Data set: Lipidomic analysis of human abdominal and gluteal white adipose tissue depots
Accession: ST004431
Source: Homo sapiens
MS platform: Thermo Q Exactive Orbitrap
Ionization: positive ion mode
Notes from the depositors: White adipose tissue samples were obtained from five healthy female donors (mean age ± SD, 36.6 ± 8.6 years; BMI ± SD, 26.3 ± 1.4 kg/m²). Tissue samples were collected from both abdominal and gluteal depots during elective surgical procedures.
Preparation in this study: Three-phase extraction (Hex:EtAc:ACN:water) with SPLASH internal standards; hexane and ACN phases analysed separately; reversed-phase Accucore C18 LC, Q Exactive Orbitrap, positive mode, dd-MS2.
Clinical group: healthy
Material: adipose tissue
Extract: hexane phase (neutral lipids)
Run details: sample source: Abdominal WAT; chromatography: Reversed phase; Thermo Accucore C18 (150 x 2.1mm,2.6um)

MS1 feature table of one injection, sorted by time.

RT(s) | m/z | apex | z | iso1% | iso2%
94 | 338.2327 | 3.3e5 | - | - | -
94 | 289.1781 | 2.3e5 | - | - | -
94 | 319.8799 | 5.4e4 | - | - | -
94 | 549.3808 | 4.3e4 | - | - | -
94 | 323.9320 | 3.9e4 | - | - | -
94 | 752.6048 | 3.5e4 | - | - | -
97 | 351.0998 | 1.0e6 | - | - | -
97 | 329.2327 | 9.3e4 | - | - | -
97 | 265.2167 | 7.7e4 | - | - | -
97 | 346.2593 | 6.4e4 | - | - | -
97 | 346.3320 | 6.2e4 | - | - | -
97 | 367.8832 | 4.0e4 | - | - | -
97 | 325.2735 | 3.4e4 | - | - | -
100 | 302.3058 | 9.9e5 | 1 | 19 | -
100 | 295.8838 | 7.4e4 | - | - | -
100 | 425.8415 | 4.0e4 | - | - | -
102 | 269.2479 | 2.3e5 | - | - | -
108 | 267.1724 | 1.1e6 | 1 | 14 | -
108 | 466.3642 | 5.2e4 | - | - | -
108 | 411.0945 | 4.7e4 | - | - | -
108 | 297.0829 | 4.1e4 | - | - | -
108 | 404.8194 | 2.8e4 | - | - | -
111 | 324.2173 | 1.5e6 | 1 | 21 | -
111 | 317.1154 | 7.4e5 | - | - | -
111 | 255.2322 | 8.4e4 | - | - | -
111 | 379.8564 | 6.9e4 | - | - | -
111 | 389.1123 | 6.8e4 | - | - | -
111 | 385.8125 | 5.6e4 | - | - | -
111 | 532.3852 | 4.9e4 | - | - | -
111 | 337.2742 | 4.1e4 | - | - | -
111 | 371.2799 | 3.7e4 | - | - | -
111 | 640.5857 | 3.4e4 | - | - | -
111 | 381.2621 | 3.4e4 | - | - | -
113 | 444.3095 | 4.4e5 | - | - | -
113 | 421.2332 | 4.3e5 | - | - | -
113 | 273.1852 | 1.1e5 | - | - | -
113 | 418.8805 | 9.8e4 | - | - | -
113 | 488.3592 | 7.5e4 | - | - | -
113 | 404.3378 | 4.2e4 | - | - | -
113 | 642.5327 | 4.1e4 | - | - | -
113 | 503.8585 | 3.7e4 | - | - | -
113 | 838.7481 | 3.2e4 | - | - | -
116 | 336.1958 | 9.0e4 | - | - | -
116 | 444.3323 | 7.1e4 | - | - | -
116 | 257.1750 | 3.9e4 | - | - | -
116 | 315.2727 | 3.4e4 | - | - | -
119 | 400.3061 | 6.7e4 | - | - | -
119 | 732.5481 | 5.9e4 | - | - | -
119 | 386.2901 | 5.9e4 | - | - | -
119 | 258.2068 | 3.1e4 | - | - | -
121 | 688.5222 | 9.8e4 | 1 | 34 | -
121 | 435.8709 | 4.6e4 | - | - | -
121 | 424.8371 | 3.4e4 | - | - | -
121 | 603.5348 | 3.1e4 | - | - | -
124 | 644.4953 | 1.6e5 | 1 | 40 | -
124 | 308.2799 | 6.4e4 | - | - | -
124 | 291.1954 | 6.0e4 | - | - | -
124 | 766.5322 | 4.4e4 | - | - | -
124 | 399.3587 | 3.5e4 | - | - | -
124 | 322.2955 | 3.0e4 | - | - | -
127 | 600.4690 | 2.6e5 | 1 | 38 | -
127 | 678.4795 | 1.8e5 | 1 | 43 | 29
127 | 722.5059 | 1.0e5 | - | - | -
127 | 356.2789 | 5.1e4 | - | - | -
127 | 305.2690 | 4.2e4 | - | - | -
129 | 316.2851 | 3.9e4 | - | - | -
129 | 295.1907 | 3.8e4 | - | - | -
132 | 556.4428 | 4.6e5 | 1 | 28 | -
132 | 634.4536 | 4.1e5 | 1 | 36 | -
132 | 267.1597 | 9.9e4 | - | - | -
132 | 368.2801 | 9.3e4 | - | - | -
132 | 554.4185 | 9.2e4 | - | - | -
132 | 367.2484 | 4.3e4 | - | - | -
132 | 479.2624 | 3.8e4 | - | - | -
134 | 552.4117 | 1.4e6 | - | - | -
134 | 508.3854 | 1.4e6 | 1 | 29 | 6
134 | 640.4641 | 1.2e6 | 1 | 36 | -
134 | 590.4274 | 8.7e5 | 1 | 32 | 6
134 | 512.4166 | 7.0e5 | 1 | 30 | -
134 | 728.5168 | 6.9e5 | 1 | 43 | -
134 | 772.5432 | 4.3e5 | 1 | 44 | -
134 | 465.3624 | 3.1e5 | - | - | -
134 | 376.3064 | 2.7e5 | - | - | -
134 | 279.1959 | 7.2e4 | - | - | -
134 | 325.2374 | 6.1e4 | - | - | -
134 | 402.3584 | 4.9e4 | - | - | -
134 | 888.7659 | 4.2e4 | - | - | -
134 | 462.3304 | 4.1e4 | - | - | -
134 | 271.1905 | 3.9e4 | - | - | -
137 | 468.3904 | 9.9e5 | 1 | 27 | -
137 | 420.3326 | 7.0e5 | - | - | -
137 | 403.2334 | 7.0e5 | - | - | -
137 | 425.2153 | 6.9e5 | 1 | 20 | -
137 | 448.2915 | 3.6e5 | - | - | -
137 | 816.5694 | 2.4e5 | - | - | -
137 | 294.8788 | 1.4e5 | - | - | -
137 | 352.8977 | 3.4e4 | - | - | -
137 | 257.0997 | 3.3e4 | - | - | -
140 | 597.4413 | 4.6e5 | - | - | -
140 | 369.2642 | 8.3e4 | - | - | -
